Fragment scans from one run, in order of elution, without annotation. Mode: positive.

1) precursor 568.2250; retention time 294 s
{"data": [[393.2108,16.3],[394.2146,3.2],[409.2127,2.1],[411.2207,40.5],[412.2232,11.0],[429.2287,28.7],[430.2322,8.1],[447.2405,23.9],[448.2448,11.1],[465.2521,8.7],[466.2573,2.6],[491.1790,4.6],[492.1871,2.1],[509.1873,11.7],[527.1985,54.8],[528.2025,7.3],[529.2067,4.1],[543.1984,2.4],[545.2086,100.0],[546.2141,19.4],[547.2108,7.7],[566.3663,3.4]]}

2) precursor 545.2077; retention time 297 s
{"data": [[105.0736,16.3],[133.0994,18.7],[195.1190,14.7],[201.1246,16.7],[281.2382,13.7],[355.2617,38.3],[373.2682,17.0],[391.2821,15.3],[393.2025,23.3],[411.2128,58.3],[412.2242,14.3],[427.1898,13.7],[429.2455,31.3],[429.3051,31.7],[430.2328,22.0],[478.7202,15.7],[498.5088,18.3],[499.2786,13.3],[525.3431,17.7],[527.1981,77.3],[543.3029,19.0],[545.2097,100.0]]}

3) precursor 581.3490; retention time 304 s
{"data": [[143.1077,6.8],[253.1939,5.7],[355.2605,15.3],[356.2674,5.6],[373.2643,5.9],[373.2967,6.7],[409.1824,15.8],[427.1934,14.3],[445.2085,8.5],[507.1482,6.3],[543.1572,13.0],[561.1752,7.6],[562.1959,5.9],[562.2739,6.4],[563.3459,6.6],[566.3155,7.0],[576.5740,5.6],[578.2407,5.6],[578.3419,13.7],[579.2599,5.7],[579.3439,80.9],[581.3519,100.0]]}

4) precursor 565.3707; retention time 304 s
{"data": [[289.1836,4.3],[355.2624,4.7],[374.2777,5.6],[393.2131,13.8],[394.2160,3.8],[411.2190,25.0],[412.2128,7.6],[429.2281,19.6],[430.2306,3.9],[447.2389,13.3],[465.2506,5.0],[472.4667,3.6],[491.1751,5.5],[519.3575,3.9],[527.1984,48.7],[528.2004,5.6],[529.2023,3.7],[545.2103,100.0],[546.2203,18.1],[562.3479,12.6],[563.3544,61.2],[565.3695,74.6]]}

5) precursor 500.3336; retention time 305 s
{"data": [[123.1180,4.3],[159.1179,11.6],[172.0533,4.9],[187.1184,6.1],[197.1328,5.0],[210.1443,5.8],[216.1176,3.8],[241.2570,4.0],[249.1758,4.5],[301.2396,3.9],[309.1782,4.9],[312.1244,4.0],[330.1868,3.9],[354.2455,4.3],[368.7184,4.5],[373.2821,3.8],[377.2739,3.9],[447.2873,4.5],[480.3133,3.9],[482.3422,4.4],[485.3062,4.0],[500.3358,100.0]]}

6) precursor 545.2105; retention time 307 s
{"data": [[111.0819,44.2],[118.0819,43.0],[195.1160,55.8],[201.1632,55.8],[221.1462,46.5],[223.1357,46.5],[242.1260,43.0],[257.1466,50.0],[293.2078,54.6],[320.2390,48.8],[355.2722,75.5],[358.2102,54.6],[379.2499,58.1],[471.3439,43.0],[489.3341,69.8],[526.5062,100.0],[527.1992,47.7],[529.3472,47.7],[542.2994,68.6],[543.2544,63.9],[543.3151,68.6],[545.2120,87.2]]}

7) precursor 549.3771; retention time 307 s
{"data": [[97.0994,4.9],[115.9554,5.1],[127.1172,3.6],[137.0938,4.1],[146.0663,4.4],[151.0740,4.2],[373.2686,5.8],[381.3075,5.9],[391.3225,4.2],[399.3236,8.1],[405.2049,4.0],[413.2962,4.3],[417.3257,5.3],[420.2065,4.1],[433.7945,4.3],[456.3438,6.4],[463.3036,4.0],[535.3138,3.9],[546.3447,5.3],[547.2894,7.5],[547.3627,100.0],[549.3754,81.0]]}

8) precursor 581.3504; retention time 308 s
{"data": [[131.0554,3.8],[201.1226,4.8],[315.1607,3.4],[373.2349,3.5],[379.2470,6.2],[423.1447,3.2],[487.2757,4.4],[533.2856,3.2],[543.1921,3.5],[548.5107,3.2],[549.3035,4.0],[550.3148,4.1],[561.3398,5.5],[567.2799,3.3],[572.7632,3.6],[573.8571,3.5],[578.2813,6.7],[578.3087,6.3],[578.3456,9.8],[578.5325,4.3],[579.3454,62.4],[581.3495,100.0]]}

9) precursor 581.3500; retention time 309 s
{"data": [[143.1060,4.6],[165.0897,7.0],[258.1055,5.0],[295.0952,4.4],[310.1642,5.0],[314.2669,4.9],[362.2367,4.4],[376.0387,4.9],[407.2364,6.7],[409.1742,5.0],[427.1977,10.2],[429.2350,6.0],[465.2568,4.4],[520.2711,5.1],[543.3403,4.3],[561.3237,4.6],[563.3363,6.4],[564.3739,4.4],[578.3184,11.2],[579.2623,8.3],[579.3423,92.4],[581.3531,100.0]]}

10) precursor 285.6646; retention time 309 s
{"data": [[81.0742,8.2],[173.1352,6.9],[181.0924,7.7],[192.1028,6.5],[206.1151,8.6],[215.1199,40.1],[219.0505,7.4],[224.1223,55.1],[227.1288,13.2],[233.1311,52.7],[234.1360,13.9],[236.1349,6.5],[242.1346,47.8],[245.1370,7.6],[251.1087,6.6],[251.1403,37.9],[254.1468,18.4],[260.1452,100.0],[263.1199,14.3],[263.1483,19.1],[272.1540,43.8],[275.1761,7.2]]}

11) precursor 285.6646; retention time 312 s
{"data": [[81.0708,8.1],[128.0613,6.7],[170.0759,7.9],[190.0923,6.7],[197.1114,7.1],[206.1175,17.7],[208.1113,5.4],[215.1173,12.3],[224.1245,100.0],[233.1288,60.4],[242.1346,27.6],[243.1364,9.4],[251.0991,6.5],[251.1403,36.5],[260.1451,36.0],[261.1509,9.8],[262.7866,6.0],[263.1507,17.3],[272.1561,38.3],[274.1572,8.7],[281.2458,6.7],[283.1648,6.4]]}

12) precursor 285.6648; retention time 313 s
{"data": [[129.0696,17.0],[133.1037,10.9],[165.0824,10.7],[181.0902,13.3],[188.9571,9.3],[206.1112,28.5],[210.9822,10.7],[215.1187,22.0],[224.1233,100.0],[225.1228,18.8],[233.1292,67.7],[234.1274,17.0],[242.1353,37.2],[251.1412,65.5],[252.1442,13.7],[254.1477,19.0],[260.1468,38.8],[263.1541,27.1],[269.1068,18.4],[269.1461,17.8],[272.1522,33.9],[274.1541,11.1]]}

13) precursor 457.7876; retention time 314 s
{"data": [[122.0962,14.5],[230.1502,19.4],[245.1507,25.6],[298.2200,26.4],[314.2131,16.9],[333.1713,14.9],[337.1606,25.2],[344.2140,23.1],[353.2054,19.4],[355.2635,35.1],[362.2314,81.0],[363.2370,71.5],[402.2118,15.3],[408.2398,27.3],[409.2386,14.5],[427.7658,14.9],[437.2518,16.9],[438.2317,27.7],[445.1917,14.9],[447.2632,17.8],[456.2084,27.3],[456.2435,100.0]]}

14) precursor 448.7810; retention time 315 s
{"data": [[125.0923,17.5],[133.1048,21.7],[195.1359,13.1],[253.1373,14.8],[337.2589,13.1],[355.2621,80.4],[373.2695,45.7],[381.2135,17.5],[391.2791,11.9],[410.2496,61.7],[411.2238,14.0],[412.2252,12.5],[417.2430,12.8],[419.2649,38.3],[419.7587,16.3],[428.2638,20.2],[429.0028,14.0],[429.2382,36.2],[429.2740,22.0],[431.2946,18.7],[437.2759,39.2],[447.2415,100.0]]}

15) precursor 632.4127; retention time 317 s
{"data": [[145.0977,12.6],[159.1186,28.5],[338.2568,13.8],[355.2596,100.0],[356.2652,19.6],[373.2728,92.5],[409.2041,16.5],[411.2210,19.1],[428.2308,12.8],[429.2329,33.2],[445.2214,51.7],[447.2441,67.2],[448.2487,18.1],[463.2414,29.3],[465.2515,41.3],[481.2505,38.5],[483.2596,29.5],[614.4025,14.3],[622.4116,16.7],[629.3185,13.2],[629.3688,27.5],[632.4177,55.0]]}

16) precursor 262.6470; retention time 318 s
{"data": [[129.0720,8.0],[144.0703,9.3],[154.9979,7.1],[156.0595,6.8],[164.0765,8.0],[176.0818,9.1],[181.0412,9.3],[185.0861,8.9],[193.1140,10.9],[205.1118,8.7],[206.1236,6.8],[214.1089,27.3],[223.1145,13.0],[232.1183,11.2],[241.0791,15.0],[241.1250,100.0],[242.1451,8.4],[246.1642,7.3],[250.1331,38.0],[251.1264,8.2],[260.1465,9.8],[261.1362,17.3]]}

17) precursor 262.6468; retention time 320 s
{"data": [[85.1047,16.4],[119.0885,15.5],[144.0952,16.4],[146.0012,16.9],[184.0920,22.5],[196.1111,15.0],[209.1293,14.1],[214.1122,16.4],[223.1170,29.1],[223.1447,14.1],[223.2338,15.0],[224.1235,16.0],[232.1234,31.9],[233.1311,49.3],[241.1245,100.0],[242.1342,15.0],[250.1342,43.2],[251.0971,17.4],[253.1017,15.5],[258.1013,15.0],[259.1059,15.0],[261.1302,57.3]]}

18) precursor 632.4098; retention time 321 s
{"data": [[136.0783,14.3],[353.2485,18.4],[355.2620,91.9],[356.2671,40.5],[371.2525,16.4],[373.2751,100.0],[374.2819,25.5],[411.2143,18.2],[417.2351,16.1],[427.2162,23.9],[429.2310,34.3],[435.7580,17.1],[445.2215,43.9],[447.2412,36.1],[463.2305,38.2],[465.2468,73.5],[466.2544,23.4],[481.2445,49.6],[613.8934,14.3],[629.3562,18.4],[630.4048,46.2],[632.4031,41.0]]}

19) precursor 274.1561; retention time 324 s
{"data": [[83.0908,36.7],[173.0740,38.8],[190.1062,35.7],[197.0950,35.7],[206.1171,60.2],[211.1594,35.7],[215.1177,100.0],[223.1138,63.3],[224.1261,97.9],[229.1355,54.1],[232.1263,65.3],[233.1296,84.7],[234.1485,38.8],[242.1366,62.3],[245.1405,47.9],[251.1351,47.9],[252.1389,40.8],[254.1427,42.8],[255.1596,39.8],[260.1391,49.0],[263.1523,51.0],[269.1008,46.9]]}

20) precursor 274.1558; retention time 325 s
{"data": [[95.0878,41.2],[113.0020,24.4],[113.9679,43.5],[127.1079,25.2],[153.0760,23.7],[159.1188,62.6],[165.0678,22.9],[185.0889,27.5],[187.1498,23.7],[190.0694,22.9],[191.0997,26.7],[195.1383,52.7],[215.1236,29.8],[224.1225,100.0],[233.1297,36.6],[242.1333,28.2],[243.1085,24.4],[250.1341,22.9],[255.1568,31.3],[262.8386,41.2],[263.1487,38.2],[272.1577,67.9]]}

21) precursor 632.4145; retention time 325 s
{"data": [[143.0880,8.2],[157.1014,7.2],[177.1324,9.4],[185.1329,7.4],[337.2588,7.0],[355.2589,18.8],[373.2720,21.2],[411.2234,9.6],[427.2172,7.6],[429.2278,17.2],[435.2312,8.2],[445.2266,8.3],[447.2434,26.0],[448.2399,13.3],[465.2509,9.2],[596.8940,6.6],[605.9172,8.0],[614.4062,7.7],[622.3940,6.6],[629.3154,6.8],[630.2909,7.7],[632.4100,100.0]]}

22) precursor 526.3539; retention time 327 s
{"data": [[86.1037,3.1],[121.0983,3.1],[127.1168,2.9],[129.0705,2.9],[147.9972,3.8],[148.1281,3.5],[189.1091,4.5],[248.1188,2.8],[289.1774,3.3],[345.2362,3.3],[355.1306,2.9],[432.2865,3.8],[453.3326,4.3],[471.3178,4.8],[481.3015,4.0],[489.3461,3.0],[497.2151,3.8],[508.3489,5.7],[515.0164,3.6],[523.3099,5.7],[524.3191,4.4],[526.3557,100.0]]}

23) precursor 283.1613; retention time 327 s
{"data": [[86.0990,6.1],[161.1311,6.6],[163.0515,7.4],[163.0683,6.3],[164.0742,14.0],[177.1288,6.4],[189.0821,7.7],[201.0353,8.7],[211.1172,9.0],[213.1086,8.8],[214.1209,6.6],[215.1195,40.7],[218.1344,6.6],[224.1243,100.0],[233.1296,52.3],[234.1329,6.3],[242.1408,21.2],[260.1532,13.4],[262.8708,6.8],[265.1581,6.6],[272.1548,23.0],[274.1624,14.4]]}

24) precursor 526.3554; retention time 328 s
{"data": [[101.0610,3.1],[118.0835,5.3],[143.0913,6.7],[143.1076,4.8],[145.0987,7.4],[210.0883,3.2],[279.2354,5.7],[362.2911,3.2],[392.2347,3.3],[431.2703,5.8],[433.9098,3.4],[440.3211,4.3],[471.3107,4.0],[484.2577,3.3],[505.3640,3.3],[506.3355,4.8],[508.3376,4.5],[523.2634,6.1],[523.2941,7.8],[524.2010,3.7],[524.2911,3.9],[526.3489,100.0]]}

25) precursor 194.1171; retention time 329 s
{"data": [[90.9484,7.3],[119.0846,7.9],[120.0778,8.3],[135.0458,12.9],[136.0484,6.9],[139.9698,6.9],[147.9537,5.9],[149.0946,8.3],[152.9321,8.6],[192.0522,8.6],[194.1152,100.0]]}

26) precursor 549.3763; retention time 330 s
{"data": [[166.0882,4.4],[279.2283,5.4],[341.2456,4.6],[378.2379,4.4],[427.1807,9.0],[444.2123,4.3],[445.2061,7.6],[449.2139,4.9],[451.2781,6.5],[485.3582,6.1],[490.4145,5.4],[501.3009,5.0],[509.2231,6.1],[511.3346,5.3],[526.5061,5.0],[532.3655,5.8],[546.3174,5.6],[546.3466,7.3],[547.2340,7.3],[547.2809,7.5],[547.3609,100.0],[549.3734,75.6]]}

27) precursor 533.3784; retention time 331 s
{"data": [[211.1498,5.8],[261.1523,4.3],[279.2363,4.3],[326.6748,5.1],[338.1898,4.4],[347.2543,10.4],[359.1805,6.4],[380.9150,4.2],[411.2153,6.9],[447.2346,16.4],[463.2376,7.2],[465.2487,10.2],[466.2508,8.5],[477.1865,4.3],[483.2613,15.4],[511.2558,20.9],[512.2614,6.8],[518.2372,4.9],[530.3521,9.0],[531.2560,5.5],[531.3616,70.9],[533.3796,100.0]]}

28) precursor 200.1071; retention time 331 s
{"data": [[106.0532,2.7],[109.0559,13.1],[111.1204,9.1],[158.9607,5.9],[175.9844,6.2],[178.1124,12.8],[179.1084,7.9],[194.9775,6.4],[197.0584,3.7],[200.1047,100.0]]}

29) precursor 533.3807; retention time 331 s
{"data": [[152.0535,4.2],[173.1025,4.5],[175.1072,4.8],[181.0996,5.4],[263.0999,4.0],[291.1830,4.8],[335.1852,5.2],[348.2494,5.9],[429.2294,7.5],[431.2716,4.0],[447.2398,9.7],[448.2307,4.2],[465.2475,9.4],[483.2565,6.1],[511.2540,15.1],[512.2621,11.5],[513.2581,4.7],[516.3423,4.7],[530.3472,5.6],[531.2380,5.8],[531.3646,63.5],[533.3815,100.0]]}

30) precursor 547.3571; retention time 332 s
{"data": [[85.0661,4.5],[120.0861,4.3],[134.0993,5.0],[137.0938,4.3],[140.0582,4.3],[175.1460,4.4],[179.1089,4.1],[215.1731,5.3],[236.0462,5.0],[285.1047,4.3],[331.1247,4.4],[447.2885,6.4],[451.2667,4.4],[482.3199,4.1],[511.3451,5.3],[526.2871,6.0],[527.2194,10.8],[527.3235,5.3],[530.3605,4.8],[544.3359,11.4],[545.3448,72.6],[547.3610,100.0]]}

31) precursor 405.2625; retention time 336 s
{"data": [[147.1180,30.3],[157.1010,22.5],[159.1176,20.9],[161.1286,18.6],[167.0832,15.6],[175.1118,19.7],[197.1323,15.3],[239.1803,23.6],[319.2441,14.9],[323.1889,21.4],[337.2542,15.5],[341.2117,17.9],[353.2484,51.0],[354.2572,15.3],[355.2651,82.1],[369.2405,47.1],[371.2575,100.0],[372.2624,33.0],[373.2725,63.5],[387.2557,34.1],[389.2712,30.0],[405.2583,62.0]]}

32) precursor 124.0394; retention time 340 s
{"data": [[84.9626,4.0],[124.0394,100.0]]}

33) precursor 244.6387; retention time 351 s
{"data": [[81.0681,5.9],[145.1016,7.2],[167.0404,4.0],[170.0802,7.0],[176.0735,5.0],[183.0856,4.4],[191.0963,5.9],[206.1111,15.0],[214.1003,4.4],[214.7850,4.0],[215.1215,4.3],[219.0629,4.4],[222.1297,4.4],[224.1246,39.1],[231.0950,6.6],[233.1014,8.9],[233.1286,46.1],[234.0671,4.8],[235.1131,4.2],[241.0613,4.7],[242.1357,100.0],[243.1200,5.5]]}

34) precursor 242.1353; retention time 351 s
{"data": [[81.0727,7.4],[109.1000,7.2],[121.1003,5.1],[141.9402,7.7],[146.1113,6.4],[167.0722,9.6],[170.0753,14.6],[171.0311,5.1],[171.1190,8.8],[177.0922,8.8],[182.0236,10.9],[182.0551,6.1],[184.1108,5.3],[197.0543,6.6],[201.1339,8.8],[217.0801,6.9],[224.1241,46.3],[227.0609,4.5],[232.0923,6.1],[233.1285,21.5],[236.7291,14.6],[242.1348,100.0]]}

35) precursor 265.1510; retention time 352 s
{"data": [[81.0717,10.7],[117.0684,6.8],[143.0838,7.5],[151.9644,8.9],[159.1125,10.5],[166.0776,8.2],[173.1376,7.3],[174.0786,8.2],[186.0865,7.1],[191.0999,15.1],[197.0985,8.2],[207.1008,9.4],[209.7828,9.4],[211.8811,7.1],[215.1204,27.9],[224.1231,33.8],[233.1297,73.3],[242.1343,100.0],[251.1403,13.2],[251.1818,7.1],[254.1438,20.1],[261.8557,7.3]]}

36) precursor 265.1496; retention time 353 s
{"data": [[81.0728,13.5],[106.0640,11.4],[107.0858,24.5],[119.0903,11.4],[143.0558,11.8],[170.0831,13.9],[177.0132,13.5],[186.0913,13.5],[191.0214,12.2],[200.0570,12.2],[206.1053,13.9],[214.1117,13.1],[215.1279,32.5],[224.1233,100.0],[231.0907,14.3],[233.1275,81.8],[234.1401,17.7],[240.0983,14.3],[242.1310,57.8],[244.1323,19.4],[245.1391,16.5],[256.1483,12.7]]}

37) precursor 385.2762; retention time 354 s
{"data": [[107.0886,8.8],[131.0870,10.6],[135.1192,7.6],[142.0767,11.8],[145.1025,12.3],[146.0751,9.1],[185.1272,12.3],[209.1285,9.6],[251.1415,7.4],[251.1807,7.9],[261.1429,8.6],[301.2136,23.3],[302.2120,21.1],[320.2248,7.4],[347.2209,7.6],[352.2415,7.6],[367.2596,32.9],[368.2643,7.4],[369.2412,13.0],[369.7403,10.1],[371.2423,9.1],[385.2718,100.0]]}

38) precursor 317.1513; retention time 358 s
{"data": [[97.0266,11.5],[131.0507,12.0],[133.0631,12.0],[134.0988,23.9],[158.0666,14.8],[159.1235,15.3],[167.1070,15.8],[180.0777,14.8],[180.1052,100.0],[181.0968,12.9],[192.0451,18.2],[217.0720,14.8],[222.0383,28.2],[224.0627,14.4],[240.0549,20.6],[249.0949,11.5],[279.0828,11.5],[296.1419,24.4],[298.3002,21.5],[303.1820,11.5],[305.1494,16.3],[315.1551,14.4]]}

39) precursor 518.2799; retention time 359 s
{"data": [[135.0773,11.1],[159.1190,11.4],[167.1052,10.2],[204.1477,10.4],[355.0870,11.4],[378.8454,9.7],[395.2232,24.5],[399.3213,14.1],[413.2375,50.2],[431.2498,48.8],[432.2466,22.5],[449.2559,67.8],[450.2588,13.4],[453.2567,10.9],[463.2905,11.1],[467.2678,100.0],[468.2905,15.1],[477.2539,12.1],[495.2588,68.6],[496.2769,12.1],[515.2847,16.1],[516.3392,11.9]]}

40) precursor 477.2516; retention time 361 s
{"data": [[171.1010,7.0],[245.1878,9.8],[335.1923,11.6],[353.2560,8.9],[375.2225,14.6],[376.2160,10.2],[395.2251,13.4],[396.2239,7.5],[401.2274,7.5],[413.2328,13.4],[415.2043,10.2],[431.2453,70.7],[432.2468,16.4],[449.2547,100.0],[450.2621,40.9],[458.3226,7.7],[474.2466,10.7],[474.3253,9.8],[474.7923,9.1],[475.2186,7.5],[475.2615,17.0],[477.2525,35.4]]}

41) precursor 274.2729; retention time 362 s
{"data": [[98.9765,8.5],[99.0440,9.2],[135.1143,6.4],[151.1471,9.9],[155.0861,11.7],[158.1493,11.0],[183.1150,6.4],[187.0832,10.3],[209.0944,10.3],[211.9765,11.3],[213.1640,7.8],[230.0865,9.6],[232.1202,9.2],[240.2337,8.9],[242.1331,10.6],[256.2656,6.7],[257.1619,7.1],[258.2073,9.2],[266.1321,11.7],[272.1197,6.0],[272.2560,9.9],[274.2718,100.0]]}

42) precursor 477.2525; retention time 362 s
{"data": [[105.9385,11.5],[227.1381,13.9],[238.8049,9.1],[297.1483,9.9],[335.1877,9.3],[377.2130,9.3],[393.2248,9.3],[413.2245,17.3],[415.2108,9.1],[428.7623,10.7],[429.2394,11.5],[431.2524,25.3],[432.2599,13.1],[444.2353,9.6],[449.1368,9.9],[449.2556,100.0],[450.2746,15.2],[452.2312,12.3],[467.2736,23.2],[474.3295,17.3],[475.2784,16.5],[475.3130,15.2]]}

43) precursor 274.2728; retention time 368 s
{"data": [[88.0751,11.3],[89.0265,19.8],[123.1144,11.8],[140.0608,21.2],[143.0896,9.9],[161.1003,13.7],[163.1106,14.6],[169.0157,16.5],[176.9827,15.6],[181.0419,10.4],[188.0047,10.9],[193.1238,16.5],[195.1496,11.3],[205.0173,10.9],[211.9843,17.5],[233.1330,10.9],[246.0844,10.9],[246.1498,15.1],[253.0714,16.5],[263.1274,16.0],[266.1558,17.0],[274.2705,100.0]]}

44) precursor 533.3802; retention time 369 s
{"data": [[111.0471,5.4],[123.0781,5.6],[142.9417,5.9],[143.1035,5.6],[162.1048,5.4],[165.0871,5.4],[185.1317,9.8],[225.1672,5.3],[305.1123,5.4],[327.1830,7.1],[355.2645,6.1],[375.1172,5.3],[383.3166,5.4],[445.2069,5.3],[484.8008,6.3],[500.3187,9.1],[512.5106,5.9],[530.3548,17.3],[530.4277,5.7],[531.2588,6.6],[531.3616,100.0],[533.3795,64.2]]}

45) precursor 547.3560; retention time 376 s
{"data": [[101.0726,9.1],[151.1148,8.9],[255.1447,10.1],[346.7597,8.2],[367.1707,10.1],[378.7006,9.4],[388.1944,11.0],[392.9032,8.9],[401.1311,8.6],[431.2354,8.2],[432.2367,8.2],[482.0584,9.4],[498.9720,8.6],[506.2822,8.6],[526.5192,16.3],[535.9999,13.0],[544.2817,15.6],[544.3344,13.4],[544.3731,10.3],[545.2359,8.6],[545.3428,100.0],[547.3535,81.5]]}

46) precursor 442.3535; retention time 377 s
{"data": [[85.0237,9.6],[120.0804,7.0],[122.0949,5.8],[175.1438,7.9],[177.0905,6.2],[181.0667,6.0],[207.0582,7.9],[221.1588,7.5],[243.1452,9.0],[293.2146,7.9],[297.1599,6.4],[304.1666,8.7],[333.8576,7.0],[335.2259,6.4],[355.2568,5.8],[383.1871,6.0],[384.2719,6.4],[391.2468,6.4],[422.2379,14.3],[423.2338,14.3],[440.3369,10.0],[442.3486,100.0]]}

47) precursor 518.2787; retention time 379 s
{"data": [[93.0686,8.6],[170.1051,7.0],[305.1712,7.5],[329.2455,8.2],[371.2508,7.5],[395.2250,11.1],[411.2166,7.0],[413.2353,29.4],[414.2244,8.2],[431.2478,29.9],[447.2513,13.2],[449.2616,21.5],[465.2531,10.0],[467.2641,32.4],[468.2766,9.6],[493.2477,13.8],[495.2639,100.0],[496.2597,11.3],[499.2640,11.1],[513.2750,8.7],[515.3705,44.4],[516.3655,11.5]]}

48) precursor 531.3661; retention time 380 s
{"data": [[121.1047,5.9],[132.1009,5.7],[135.1156,8.7],[147.1167,9.2],[259.1803,5.9],[275.2437,6.2],[335.1432,6.0],[338.2009,6.4],[339.2024,5.9],[382.3151,5.9],[395.1590,5.9],[407.1616,6.6],[429.2031,8.9],[431.2634,6.6],[446.2086,5.9],[447.2219,13.3],[447.3060,7.6],[488.2424,13.9],[509.2823,6.4],[513.2801,6.9],[529.3498,74.6],[531.3651,100.0]]}

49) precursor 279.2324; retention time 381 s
{"data": [[109.1005,30.1],[137.0643,34.4],[161.1271,46.2],[164.0794,34.4],[171.0688,33.3],[190.0582,32.3],[196.1060,43.0],[210.1261,34.4],[216.1061,47.3],[219.1315,49.5],[224.1304,35.5],[225.1360,100.0],[233.1276,62.4],[234.1367,30.1],[237.1449,78.5],[238.1569,46.2],[245.1390,29.0],[247.2121,31.2],[254.1446,35.5],[255.1517,38.7],[261.2060,48.4],[270.1478,80.7]]}

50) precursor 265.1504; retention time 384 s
{"data": [[91.0593,50.5],[133.0147,27.4],[145.0282,26.3],[167.9272,44.2],[169.9943,33.7],[176.0510,32.6],[176.0788,34.7],[177.0808,33.7],[188.1605,27.4],[197.1085,34.7],[211.1337,26.3],[212.1473,30.5],[214.0914,26.3],[215.1083,36.8],[224.1300,65.3],[233.1254,68.4],[236.1348,30.5],[243.1192,92.6],[244.1206,100.0],[245.1059,30.5],[254.1605,46.3],[261.0515,30.5]]}

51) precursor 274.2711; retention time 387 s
{"data": [[81.0710,10.3],[95.0868,8.3],[139.0071,8.3],[151.0057,7.7],[159.1196,13.5],[161.1353,15.4],[170.0772,9.6],[176.0756,16.3],[212.1012,11.2],[224.1226,9.6],[228.9010,14.7],[233.0598,10.9],[242.1316,29.5],[245.0611,15.1],[245.1388,33.6],[246.1469,10.9],[254.1465,19.9],[254.2337,10.3],[256.2632,52.6],[257.2661,7.7],[264.0873,9.6],[274.2715,100.0]]}

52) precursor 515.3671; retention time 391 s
{"data": [[123.0542,6.2],[135.0811,7.3],[237.1517,7.1],[259.0193,7.6],[285.2052,6.7],[347.2597,6.0],[391.2769,7.4],[413.2393,9.1],[415.2622,6.9],[432.2449,7.3],[447.2145,8.7],[448.2495,6.5],[450.2535,6.4],[465.2599,8.0],[466.2616,8.2],[467.2612,7.3],[495.2631,15.1],[512.2887,6.2],[512.3988,6.2],[513.2949,10.0],[513.3490,30.1],[515.3745,100.0]]}

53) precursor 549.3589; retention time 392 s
{"data": [[173.0891,4.9],[223.1198,3.5],[234.1405,3.3],[261.1512,3.4],[294.1635,3.5],[338.9839,3.4],[347.2614,4.6],[387.1963,3.4],[394.7640,4.9],[409.7175,3.9],[414.1781,3.7],[432.5091,5.2],[433.1895,3.4],[474.2404,3.3],[479.1657,3.3],[489.3321,3.4],[495.2886,3.7],[531.3539,3.4],[546.3519,13.5],[547.2687,5.7],[547.3519,54.5],[549.3630,100.0]]}

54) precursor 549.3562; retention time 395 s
{"data": [[88.8788,5.6],[180.1064,5.7],[242.1196,5.6],[252.2083,6.3],[285.1526,5.7],[286.2474,9.4],[330.0257,7.1],[375.6590,6.1],[409.3231,5.9],[437.1914,7.0],[488.2362,5.9],[489.4892,6.1],[503.3652,5.7],[526.4908,5.9],[526.5251,7.8],[527.0062,5.9],[542.2702,6.3],[546.3584,13.2],[547.3405,69.6],[547.5096,7.1],[547.7613,5.9],[549.3641,100.0]]}

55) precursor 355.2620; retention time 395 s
{"data": [[82.0745,9.0],[105.0667,11.3],[119.0898,9.9],[133.1002,14.0],[147.1152,11.1],[159.1146,10.1],[165.1010,7.2],[176.1141,8.8],[190.0827,6.8],[199.1486,9.6],[200.0261,6.6],[221.1545,7.4],[225.1584,6.8],[228.1828,9.2],[239.1767,8.8],[275.2057,9.6],[289.2137,11.5],[290.2196,7.4],[313.2077,8.2],[316.1668,7.4],[337.2535,8.4],[355.2606,100.0]]}

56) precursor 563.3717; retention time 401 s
{"data": [[177.0140,3.4],[181.0576,4.6],[244.0856,3.8],[323.1346,3.6],[338.1866,4.0],[369.0303,3.9],[372.2979,3.9],[378.1982,3.9],[382.8271,5.2],[411.2340,4.3],[423.1530,3.5],[487.8054,4.3],[507.5513,4.8],[522.3230,3.8],[537.3434,3.8],[539.2664,3.6],[543.3391,4.1],[560.1766,4.1],[560.3117,4.1],[561.3233,27.4],[561.3528,24.6],[563.3714,100.0]]}

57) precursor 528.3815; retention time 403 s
{"data": [[95.0761,3.2],[121.1001,4.4],[124.1222,3.3],[127.0796,3.1],[142.0260,100.0],[277.2589,3.2],[295.0434,3.5],[296.1384,3.4],[322.2254,3.2],[337.1065,3.6],[353.1864,4.5],[360.6513,3.3],[367.3402,3.3],[415.2796,3.2],[447.3124,3.8],[457.7006,3.9],[466.0431,3.3],[491.2625,3.5],[511.3361,4.2],[512.3620,4.2],[525.3139,3.3],[528.3803,18.5]]}

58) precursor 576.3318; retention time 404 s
{"data": [[121.1073,16.5],[185.1634,18.0],[201.1508,18.9],[241.0274,16.5],[252.2682,29.1],[264.2708,96.6],[265.2666,22.3],[282.2791,27.7],[377.1719,16.5],[379.2161,26.7],[522.3141,20.9],[528.3073,40.8],[540.3151,20.4],[542.0320,18.0],[543.2945,17.5],[558.3276,100.0],[558.9910,17.0],[559.3296,58.3],[573.2805,16.5],[573.4301,17.5],[574.3040,18.4],[576.3295,55.3]]}

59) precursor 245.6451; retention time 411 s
{"data": [[108.0922,32.3],[109.0926,24.2],[121.0992,33.3],[124.0828,38.4],[137.0975,28.3],[163.1498,24.2],[167.0381,29.3],[169.0867,34.4],[172.9819,35.4],[181.0988,34.4],[190.0899,28.3],[195.0693,32.3],[197.0978,36.4],[217.0754,29.3],[225.1378,32.3],[229.0082,28.3],[234.1288,59.6],[236.1236,31.3],[237.1440,100.0],[239.0933,24.2],[241.0245,26.3],[243.1417,31.3]]}

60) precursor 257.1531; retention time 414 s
{"data": [[77.0410,8.7],[107.0843,7.9],[119.0185,7.8],[147.1179,10.4],[168.0806,7.6],[171.0837,10.1],[175.0266,7.3],[177.0853,8.8],[178.0995,15.0],[197.1030,8.9],[198.0995,8.3],[207.1230,12.2],[216.1270,13.2],[224.1278,11.7],[225.1325,100.0],[233.1316,38.2],[234.1358,43.7],[235.1362,12.9],[237.1452,7.6],[243.1423,34.1],[246.1476,47.1],[255.1527,10.2]]}

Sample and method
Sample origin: Mus musculus
MS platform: maXis
Time: 6 months
Health: T1d, NASH driven HCC, no IgA
Extract: ethanol-water (9:1)
Material: feces
Strain: C57Bl/6
Treatment: high-fat diet
Genotype: Iga knockout
Antibiotics: none
Method: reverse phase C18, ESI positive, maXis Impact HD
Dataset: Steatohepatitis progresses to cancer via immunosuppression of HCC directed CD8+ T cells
